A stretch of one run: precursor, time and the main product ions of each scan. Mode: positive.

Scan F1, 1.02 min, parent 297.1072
dominant (over 60%) at m/z 166.0701.
major (25 to 60%) at m/z 149.0450 167.0576.
minor (5 to 25%) at m/z 136.0769 110.0321 123.0436 95.0517 146.0601 96.0846 132.0446 180.1288 189.1659 91.0480 147.0556 143.0401 137.0788 119.0490 138.0853 165.0533.

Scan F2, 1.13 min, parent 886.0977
dominant (over 60%) at m/z 265.0801.
minor (5 to 25%) at m/z 267.0795 644.0266 266.0840.
trace (up to 5%) at m/z 299.0616 547.9960 366.1518.

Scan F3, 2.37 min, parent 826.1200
dominant (over 60%) at m/z 622.0280.
major (25 to 60%) at m/z 188.0691 204.0848 205.0946.
minor (5 to 25%) at m/z 168.0667 206.1009 623.0155 163.0569 621.9165 189.0719 188.1010 145.0485 203.0860.
trace (up to 5%) at m/z 256.1019 274.0982 274.0714 473.2307 207.1034 366.1475 186.0770 251.1388 115.0321 325.1109 253.1795 205.1410.

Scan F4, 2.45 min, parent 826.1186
dominant (over 60%) at m/z 622.0306.
major (25 to 60%) at m/z 188.0687.
minor (5 to 25%) at m/z 205.1016 623.0302 204.0864 621.9373 138.0522 168.0660 624.0368 366.1374.
trace (up to 5%) at m/z 186.0764 173.0922 144.0813 163.0632 189.0697 196.0637 146.0536 274.0862 132.0818 314.1410.

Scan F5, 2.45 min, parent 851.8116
dominant (over 60%) at m/z 274.0929 204.0863.
major (25 to 60%) at m/z 292.1036 366.1382.
minor (5 to 25%) at m/z 138.0550 275.0938 256.0852 186.0772 205.0882 163.0604 367.1379 229.1494 168.0679 293.1045 657.2317 179.0321 509.1664 528.1951 230.1574 366.0933 232.0781 197.0444 150.0613 227.0809 584.2745 258.0972 132.0170.
trace (up to 5%) at m/z 325.1158 124.0743 222.0731 166.0517 273.9466 381.1089 214.0719 368.1446 188.0719.

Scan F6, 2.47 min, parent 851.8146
dominant (over 60%) at m/z 274.0930 366.1411.
major (25 to 60%) at m/z 204.0853 292.1010.
minor (5 to 25%) at m/z 186.0762 229.1548 167.0354 275.0960 367.1393 168.0647 215.0603 256.0859 657.2349 179.0305 205.0933 658.2476 233.1489.
trace (up to 5%) at m/z 293.0963 197.0442 528.2017 163.0638 276.0977 151.0389 169.0678 214.0773 366.0193.

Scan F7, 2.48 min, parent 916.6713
dominant (over 60%) at m/z 204.0883.
major (25 to 60%) at m/z 366.1414 274.0941.
minor (5 to 25%) at m/z 367.1356 292.1020 205.0936 690.2524 186.0733 528.1785 275.0804 293.1079 163.0548 211.0670 454.1527 221.0515 704.3355.
trace (up to 5%) at m/z 276.1042 327.1188 179.0264 256.0830 321.1029 318.2170 120.0482 167.0340 168.0634 293.0836 569.2280 126.0537 138.0495 214.0804 296.1057.

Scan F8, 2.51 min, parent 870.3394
dominant (over 60%) at m/z 204.0869 163.0602.
major (25 to 60%) at m/z 173.0927 726.3351.
minor (5 to 25%) at m/z 704.3420 366.1402 325.1074 127.0372 528.1763 347.0865 145.0458 509.1429 186.0766 144.0638 274.0944 727.3428 367.0716 126.0571 168.0580 546.2390 205.0942 275.0873 728.2924 735.3588 852.3165 174.1004 326.1079 465.2075 367.1353 626.1296 668.3118 226.1351.
trace (up to 5%) at m/z 366.0898 173.0652 292.0963 164.0634.

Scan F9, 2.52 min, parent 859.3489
dominant (over 60%) at m/z 204.0865 704.3437.
major (25 to 60%) at m/z 163.0592 366.1399.
minor (5 to 25%) at m/z 173.0923 528.1896 705.3492 325.1133 168.0654 454.2179 145.0490 532.2601 205.0897 690.2439 535.2461 274.1389 431.2132 186.0767 501.2620 852.3011 454.7198.
trace (up to 5%) at m/z 367.1483 706.3544 164.0646 326.1165 329.1811 138.0560 529.1926 704.2687.

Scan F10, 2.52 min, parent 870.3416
dominant (over 60%) at m/z 204.0860 163.0600 173.0922.
major (25 to 60%) at m/z 366.1352 145.0498 704.3502.
minor (5 to 25%) at m/z 347.0905 528.1951 509.1440 325.1230 726.3296 727.3243 168.0660 705.3445 789.8279 85.0266 367.1399 690.2455 530.2153 186.0857 213.1252 454.2103 852.2911 274.1360 81.0329 544.3394 547.2261 870.3534 304.0764 789.3182 431.2026 274.0895 116.0648 295.0933 690.2087 797.8256.

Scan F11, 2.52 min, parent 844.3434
dominant (over 60%) at m/z 204.0872.
major (25 to 60%) at m/z 163.0596 704.3445 366.1352.
minor (5 to 25%) at m/z 145.0494 173.0905 295.1012 274.1416 138.0595 325.1096 705.3517 174.0964 532.2596 205.0906 501.2599 528.1962 126.0561 168.0673 186.0762.
trace (up to 5%) at m/z 529.1978 616.7733 211.0649 735.3351 454.2007 823.2786 203.1056 329.1756 535.2415 233.0920 85.0261 228.1758 187.0813 342.1493 432.2207 668.3151.

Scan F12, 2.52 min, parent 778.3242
dominant (over 60%) at m/z 204.0860.
major (25 to 60%) at m/z 163.0601 366.1385 704.3438 173.0958.
minor (5 to 25%) at m/z 532.2621 367.1451 205.0855 186.0738 705.3437 528.2034 145.0515 168.0691 454.2156 274.1344 431.2018 325.1214 127.0419 501.2715.
trace (up to 5%) at m/z 138.0543 619.2253 164.0650 502.2677 355.1866 243.0905 126.0578 214.1254 241.1305 530.2421 330.1662 116.0478 203.0670 622.2453 275.1284 425.1491 454.7213.

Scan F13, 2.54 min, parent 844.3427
dominant (over 60%) at m/z 204.0871.
major (25 to 60%) at m/z 163.0610 704.3483 366.1443.
minor (5 to 25%) at m/z 173.0885 145.0515 705.3466 274.1371 168.0648 295.1030 532.2618 528.1928 325.1054 164.0641 138.0553 186.0745 454.2190 706.3556.
trace (up to 5%) at m/z 501.2809 431.2144 205.0931 498.1772 535.2303 660.2369.

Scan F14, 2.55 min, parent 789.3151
dominant (over 60%) at m/z 204.0877.
major (25 to 60%) at m/z 163.0614 173.0902 145.0535 366.1416.
minor (5 to 25%) at m/z 704.3452 705.3548 274.1410 726.3362 127.0396 690.2372 126.0549 367.1407 347.0861 532.2567 138.0624 205.0887 324.1314 368.1388 501.2522 256.0846 168.0669 249.0871 625.2511 85.0332 727.3209 547.2372 496.2527.
trace (up to 5%) at m/z 331.1773 635.2678 632.2981 538.6866 480.6729 528.1667 203.0984.

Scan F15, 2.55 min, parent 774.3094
dominant (over 60%) at m/z 204.0864.
major (25 to 60%) at m/z 173.0929 704.3463 163.0606 366.1394.
minor (5 to 25%) at m/z 145.0486 168.0665 138.0538 532.2621 186.0788 274.1378 431.2217 705.3311 690.2494 501.2630 528.1927 329.1782 726.3402.
trace (up to 5%) at m/z 126.0558 127.0426 704.2529 85.0285 533.2651 325.1135 163.0298 347.0961.

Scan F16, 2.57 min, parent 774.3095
dominant (over 60%) at m/z 204.0862.
major (25 to 60%) at m/z 704.3520 173.0921 366.1365 163.0601 168.0658.
minor (5 to 25%) at m/z 145.0502 274.1339 501.2697 138.0526 532.2576 431.2201 325.1092 329.1822 205.0907 127.0395 324.1335 275.1322 528.1833 705.3582 726.3278.
trace (up to 5%) at m/z 186.0779 735.3337 307.1098 91.0409 407.1677 668.3217 389.1444 126.0574 343.0988 368.1280 708.7331 308.1266 627.2575 174.0969 133.0485.

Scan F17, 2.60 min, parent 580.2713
dominant (over 60%) at m/z 213.1209.
minor (5 to 25%) at m/z 214.1266 116.0710 368.1507 240.0874 323.1696 257.1258 195.0778 222.0888 97.0287 315.0961 337.1001 163.0575 101.0248 212.1035 170.0558 101.0715 185.0413.
trace (up to 5%) at m/z 155.0807 130.0538 564.2201 127.0412 324.1545 462.1638 299.1434 465.2029 262.0159 239.1152 352.1345 300.9709 327.1161 328.1454 474.1191 128.0449 308.1108 230.0162.

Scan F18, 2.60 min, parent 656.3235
dominant (over 60%) at m/z 187.1432.
major (25 to 60%) at m/z 215.1385.
minor (5 to 25%) at m/z 313.1740 231.1632 163.0625 188.1428 257.1437.
trace (up to 5%) at m/z 127.0348 229.1488 324.1380 423.2002 147.0547 328.6644 293.1181 299.1188 98.0289 211.1430 341.1744 375.1089 213.1195 291.1003 332.2193 504.1647 143.1248 653.1880 160.0109 130.0855 216.1433 285.1195 141.1110 265.1470 305.0689 351.9772 305.1013 84.0843 261.1060.

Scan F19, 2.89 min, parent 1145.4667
dominant (over 60%) at m/z 497.2579.
major (25 to 60%) at m/z 498.2696 233.1496.
minor (5 to 25%) at m/z 659.3190 821.3967 479.2527 623.2813 366.1387 822.3770 499.2375 367.1505 983.4224 482.1462 984.3972 204.0839 292.0692 480.1572 471.9819 661.3197 189.0846 266.1408 177.0571 343.1026 822.2697 173.0901 774.1279 985.4181 462.1482 984.3492 480.2538 660.3224 1113.5137 461.2458 265.0945 324.1409 335.2082.

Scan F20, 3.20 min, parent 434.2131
dominant (over 60%) at m/z 221.1280.
major (25 to 60%) at m/z 120.0814 375.2344.
minor (5 to 25%) at m/z 213.1192 176.1073 116.0729 201.1256 245.1210 220.1299 112.0892 222.1287 177.1048 175.1200 245.0782 262.1507 188.0683 115.0925 185.0909 177.0542 183.1185 223.1353 126.0890 145.0550 214.1002 358.2122 212.0751 167.0696 187.1133 249.1210 416.1815 158.0877 213.1609 237.1056 340.1996 192.9658 322.1803.

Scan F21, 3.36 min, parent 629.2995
dominant (over 60%) at m/z 213.1216.
major (25 to 60%) at m/z 214.1254.
minor (5 to 25%) at m/z 428.1930 460.2129 284.1613 215.1388 539.2278 313.1255 116.0716 539.2755 208.0529 209.0946.
trace (up to 5%) at m/z 308.2119 282.1029 548.1937 147.0521 382.1939 148.0451 444.2588 618.2729 453.6502 127.0463 147.0805 317.0566 477.1685 145.0468 188.0833 251.1306 260.0896 283.0431 107.0514 138.0603 185.1624 207.0673 246.1260 416.2345.

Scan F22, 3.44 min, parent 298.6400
dominant (over 60%) at m/z 177.0556 145.0273 110.0708.
minor (5 to 25%) at m/z 178.0608 117.0346 147.0435 146.0352 251.1483 248.1292 136.0531 136.0783 146.0622 257.1263 122.0823 79.0563 151.0733 154.0695 156.0718.
trace (up to 5%) at m/z 95.0880 86.0970 93.0445 126.0904 96.0441 127.0916 100.0767 112.0396 248.0824 106.0694 116.0702 176.1142 178.0336 91.0545 132.0827 141.0620 140.1181 248.9858.

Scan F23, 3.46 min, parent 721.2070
dominant (over 60%) at m/z 190.0500 162.0547.
major (25 to 60%) at m/z 208.0590.
minor (5 to 25%) at m/z 334.0906 316.0823 352.1010 146.0588 298.0730 191.0569 262.0665 268.0775 270.0738 213.1259 478.1308 280.0824 250.0727 244.1259 718.2767 299.0836 209.0632 127.0371 207.0596 188.0337.
trace (up to 5%) at m/z 181.0448 168.0688 192.0708 335.0938 109.0303 397.0974 532.8010 622.0397 297.1032 86.0598 163.0372 102.0570 179.0852.

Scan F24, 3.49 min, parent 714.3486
dominant (over 60%) at m/z 493.2809.
minor (5 to 25%) at m/z 494.2800 190.0471 213.1177 450.2402 145.0511 265.1567 265.0941 177.0682 207.0668 333.0990 501.1312 85.0625 465.2564 162.0592 358.1178 175.1465.
trace (up to 5%) at m/z 268.1443 184.0756 191.0548 383.1214 130.0871 147.0366 269.1732 121.0312 246.1288 309.1659 292.1841 408.0830 493.3575 166.0517 172.1075 99.0848 181.0363 205.0421 235.1794.

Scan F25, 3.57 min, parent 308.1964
dominant (over 60%) at m/z 163.0368.
major (25 to 60%) at m/z 145.0274 135.0447.
minor (5 to 25%) at m/z 220.0978 89.0397 164.0404 162.0585 119.0487 117.0338 195.9666 135.0240 160.0616 117.0779 137.0600 149.0605 202.0122 119.0726 148.1149 185.0119 217.9680 265.0878 79.0559 165.1085 179.0588.

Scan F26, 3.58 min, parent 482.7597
dominant (over 60%) at m/z 187.1446 215.1389.
major (25 to 60%) at m/z 177.0554 308.1956.
minor (5 to 25%) at m/z 175.1179 425.2141 220.0950 322.2114 209.0792 178.0558 86.0970 188.1432 291.1775 216.1438 147.0448 481.2554 184.0733 234.1152 142.1212 309.2002 239.1404 426.2042.
trace (up to 5%) at m/z 226.1193 136.0752 300.1201 373.1951 181.0882 213.0867 185.0894 223.1058 130.0863 171.1146 290.1943 467.2282 444.2191 196.1357.

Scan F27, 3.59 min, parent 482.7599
dominant (over 60%) at m/z 187.1440 308.1976 215.1398.
major (25 to 60%) at m/z 177.0545 322.2109 220.0962.
minor (5 to 25%) at m/z 425.2083 178.0561 291.1683 323.2120 188.1476 175.1232 163.0378 145.0280 373.1826 234.1100 216.1416 210.0857 309.2039 226.1171 219.1152 209.0818 147.1136 187.1085 290.1879 177.0219 426.2075 306.1955.
trace (up to 5%) at m/z 321.1384 348.1212 143.1134 237.1230 165.0881 248.1284 305.1878 229.1495.

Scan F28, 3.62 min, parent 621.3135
dominant (over 60%) at m/z 540.0057.
major (25 to 60%) at m/z 177.0553 263.1383 558.0109 477.9930 295.1631.
minor (5 to 25%) at m/z 393.9693 475.9869 265.1518 455.9872 116.0717 331.9532 440.2151 313.1738 413.9694 415.9761 323.1626 120.0813 351.9544 478.9796 311.9467 279.1365 293.1526 287.9436 145.0264 341.1768 178.0562 333.9485 264.1387 269.9334 353.9483 291.9373 371.9604 213.1288 335.1844 541.0123.

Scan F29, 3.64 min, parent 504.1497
dominant (over 60%) at m/z 162.0546.
major (25 to 60%) at m/z 190.0503.
minor (5 to 25%) at m/z 163.0585 177.0522 245.1526 251.1373 120.0836 273.1418 208.0616 132.0643 233.1620 201.0957 129.0636 195.1452 136.0710 262.0741 252.1448 116.0715 114.0376.
trace (up to 5%) at m/z 193.1082 160.1041 150.0588 173.0881 331.2112 188.0680 213.0824 261.1213 315.1076 221.0961 109.0272 314.1624 219.0972 265.1119 207.0726 267.1790 379.2144.

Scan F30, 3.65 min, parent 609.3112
dominant (over 60%) at m/z 206.1031.
major (25 to 60%) at m/z 319.1870 263.1411 120.0814.
minor (5 to 25%) at m/z 265.1522 162.0513 301.1813 255.1721 347.1794 320.1898 264.1367 293.1533 311.1636 116.0680 204.0858 348.1839 313.0411 142.0888 275.1241 207.1057 255.0817 127.0278 367.0748 177.0542 250.1294 217.0832 130.0858 253.1563 221.1267 239.1335 142.0460 188.0951 140.0684 329.1718 157.0763 170.0770.

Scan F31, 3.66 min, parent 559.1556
dominant (over 60%) at m/z 162.0556.
major (25 to 60%) at m/z 190.0490.
minor (5 to 25%) at m/z 208.0591 163.0594 269.1456 146.0634 334.0929 177.0528.
trace (up to 5%) at m/z 145.0572 270.0814 297.1479 434.2032 209.0637 265.1530 251.1378.

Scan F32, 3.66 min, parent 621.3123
dominant (over 60%) at m/z 540.0045.
major (25 to 60%) at m/z 477.9892 295.1641 558.0148 263.1361.
minor (5 to 25%) at m/z 393.9749 455.9862 475.9913 413.9751 313.1738 351.9610 323.1591 415.9708 341.1702 541.0120 116.0710 331.9553 222.0968 331.1890 354.9381 293.1394 279.1410 287.9485 440.2181 120.0792 265.1479 395.9611 251.1406 335.1787 233.1655 261.1238 291.9343 168.0062 478.9783 269.9382 220.1165.

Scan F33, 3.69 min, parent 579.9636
dominant (over 60%) at m/z 263.1394 289.1781 317.1719.
major (25 to 60%) at m/z 464.2411 177.0580 176.0913.
minor (5 to 25%) at m/z 187.0751 318.1670 97.0289 159.0774 116.0704 208.0594 290.1848 465.2461 271.1649 299.1582 272.1611 324.1572 207.0640 283.1440 264.1425 164.0828 239.1380 332.1348 185.1641 270.0764 323.1441 547.2630 130.0872 281.1542 336.1277 578.2488 227.1106 219.0900 243.1359 437.2333.

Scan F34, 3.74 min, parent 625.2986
dominant (over 60%) at m/z 622.0305.
major (25 to 60%) at m/z 623.0319.
minor (5 to 25%) at m/z 187.1080 540.0136 263.1404 558.0204.
trace (up to 5%) at m/z 331.9557 541.0052 222.0921 411.2039 477.9917 393.9706.

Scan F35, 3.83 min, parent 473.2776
dominant (over 60%) at m/z 229.1559.
major (25 to 60%) at m/z 177.0551.
minor (5 to 25%) at m/z 187.1447 217.1355 172.1144 147.0435 162.0591 146.0648 230.1572 199.1083 136.0715 120.0808 116.0694 178.0544 143.1188 215.1391 207.0629 130.0484 206.0709 86.0945 195.1147 104.0547 197.1301 137.0566 243.1557 266.1196 244.1309 157.1036 161.1341 172.0438 169.1376 184.0744.
trace (up to 5%) at m/z 324.2231 214.1568 171.0972 208.1429.

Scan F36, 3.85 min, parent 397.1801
dominant (over 60%) at m/z 234.1465.
major (25 to 60%) at m/z 176.1100 148.0761.
minor (5 to 25%) at m/z 216.1377 235.1537 204.1066 176.0722 241.0886 120.0813 193.1377 162.0541 192.1402 147.0723 191.1291 213.1252 134.0623 188.1059 144.0811 172.0748 121.0620 178.0844 237.1631 271.1044 79.0557 224.0918 164.1094 206.0811 179.0909 226.1528 119.0424 110.0724 142.0839 152.1454 124.0353.
trace (up to 5%) at m/z 261.1377 184.0737.

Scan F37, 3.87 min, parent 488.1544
dominant (over 60%) at m/z 146.0605.
major (25 to 60%) at m/z 177.0532.
minor (5 to 25%) at m/z 217.1337 174.0543 120.0813 166.0499 197.0786 147.0649 245.1290 280.1228 145.0255 147.0468 211.1452 192.0659.
trace (up to 5%) at m/z 183.1468 175.0552 197.0598 162.0586 138.0586 360.1541 127.0895 163.0330 233.1289 169.0968 133.1049 218.1314 183.1041 293.1834 293.1285 207.0679 265.0926 377.1806.

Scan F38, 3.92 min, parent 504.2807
dominant (over 60%) at m/z 228.0482.
major (25 to 60%) at m/z 416.2644.
minor (5 to 25%) at m/z 504.2764 215.1371 462.2710 401.2625 256.0497 418.2805 417.2701 357.2616 207.0618 177.0577.
trace (up to 5%) at m/z 274.0524 458.2671 120.0810 197.0866 178.0528 463.2707 183.0894 162.0159 116.0701 230.1511 131.0695 175.0343 145.0255 331.0714 282.0556 359.2356 372.2740 230.1036.

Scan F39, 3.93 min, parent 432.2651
dominant (over 60%) at m/z 136.0764.
major (25 to 60%) at m/z 147.1138 215.1018 279.0971 86.0953 260.1954.
minor (5 to 25%) at m/z 130.0879 120.0826 249.1553 187.1105 199.1832 328.1864 378.1695 263.1350 392.1785 279.0675 197.1305 137.0774 251.1059 127.0759 246.0766 233.0985 373.2813 270.1401 93.0704 184.0577 268.1891 149.1303 243.1235 149.0924 259.0586 202.0694 213.1566 280.1024 102.1104 173.0822.

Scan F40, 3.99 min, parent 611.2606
dominant (over 60%) at m/z 301.1049 177.0533.
minor (5 to 25%) at m/z 200.0997 178.0566 147.0431 335.2355 329.1007 195.0788 302.1253 197.0812 462.2756 291.1230 268.0835 135.1162 262.1244 183.0792 313.1757 177.0037 207.0621 453.3350 147.0702 302.0790 152.0417 225.1608 248.0964 330.0792 398.2732 167.0730 187.1107 158.0904 165.1336 310.0656 324.2247 146.0942 169.1290 208.1352.

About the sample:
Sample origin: Mus musculus
Mass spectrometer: maXis
Treatment: vehicle gavage
Background: antibiotic treated (ampicillin, vancomycin, neomycin, metronidazole)
Method: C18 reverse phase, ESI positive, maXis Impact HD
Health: healthy
Extract: methanol-water (7:3)
Material: feces
Project: Antibiotic Mice All Tissue
Tags: Antibiotics, Bile Acids, Mice tissue
